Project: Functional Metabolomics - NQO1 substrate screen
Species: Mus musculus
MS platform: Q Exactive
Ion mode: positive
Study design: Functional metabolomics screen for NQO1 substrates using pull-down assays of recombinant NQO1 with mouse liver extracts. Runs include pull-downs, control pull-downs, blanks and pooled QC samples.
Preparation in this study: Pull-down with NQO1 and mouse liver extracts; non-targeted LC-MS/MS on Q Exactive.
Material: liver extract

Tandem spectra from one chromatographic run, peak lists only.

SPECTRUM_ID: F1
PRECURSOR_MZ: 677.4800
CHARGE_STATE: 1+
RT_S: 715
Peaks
{68.914, 6} | {86.097, 14} | {184.074, 100} | {185.077, 28} | {186.078, 12} | {200.952, 10} | {221.936, 6} | {315.856, 7} |
{457.968, 9} | {677.479, 31}

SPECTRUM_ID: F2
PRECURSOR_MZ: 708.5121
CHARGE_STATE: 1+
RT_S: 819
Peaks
{57.070, 28} | {184.073, 8} | {327.077, 13} | {383.141, 38} | {439.203, 62} | {495.266, 100} | {519.282, 3} | {551.328, 39} |
{607.392, 33} | {663.451, 18}

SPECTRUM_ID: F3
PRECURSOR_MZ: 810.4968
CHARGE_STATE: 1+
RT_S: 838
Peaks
{86.097, 15} | {124.938, 49} | {146.982, 20} | {167.980, 100} | {176.993, 10} | {184.074, 81} | {185.990, 24} | {327.227, 12} |
{349.212, 12} | {463.223, 13}

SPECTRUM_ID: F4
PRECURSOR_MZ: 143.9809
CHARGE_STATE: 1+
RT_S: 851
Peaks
{56.965, 15} | {61.008, 8} | {70.013, 67} | {71.011, 5} | {79.018, 100} | {80.016, 8} | {82.023, 6} | {88.023, 17} |
{91.028, 15} | {120.965, 2}

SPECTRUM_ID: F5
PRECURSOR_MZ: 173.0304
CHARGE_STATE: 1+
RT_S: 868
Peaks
{90.903, 2} | {99.003, 10} | {104.009, 6} | {113.964, 2} | {122.019, 57} | {131.930, 5} | {132.004, 51} | {149.941, 5} |
{150.014, 100} | {173.030, 6}

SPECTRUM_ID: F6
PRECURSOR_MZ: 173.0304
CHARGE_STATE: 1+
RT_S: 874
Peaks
{99.003, 8} | {104.009, 5} | {113.964, 3} | {122.019, 55} | {130.967, 3} | {131.930, 4} | {132.004, 50} | {149.941, 4} |
{150.014, 100} | {173.030, 5}

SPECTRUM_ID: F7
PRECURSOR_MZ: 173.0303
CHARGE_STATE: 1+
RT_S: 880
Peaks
{99.003, 9} | {104.009, 5} | {113.964, 4} | {122.019, 59} | {131.930, 4} | {132.004, 51} | {149.941, 4} | {149.981, 4} |
{150.014, 100} | {173.030, 4}

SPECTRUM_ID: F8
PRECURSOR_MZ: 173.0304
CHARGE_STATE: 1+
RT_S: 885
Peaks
{99.003, 9} | {104.009, 6} | {113.964, 5} | {122.019, 59} | {131.930, 4} | {132.004, 52} | {149.941, 5} | {149.981, 4} |
{150.014, 100} | {173.030, 4}
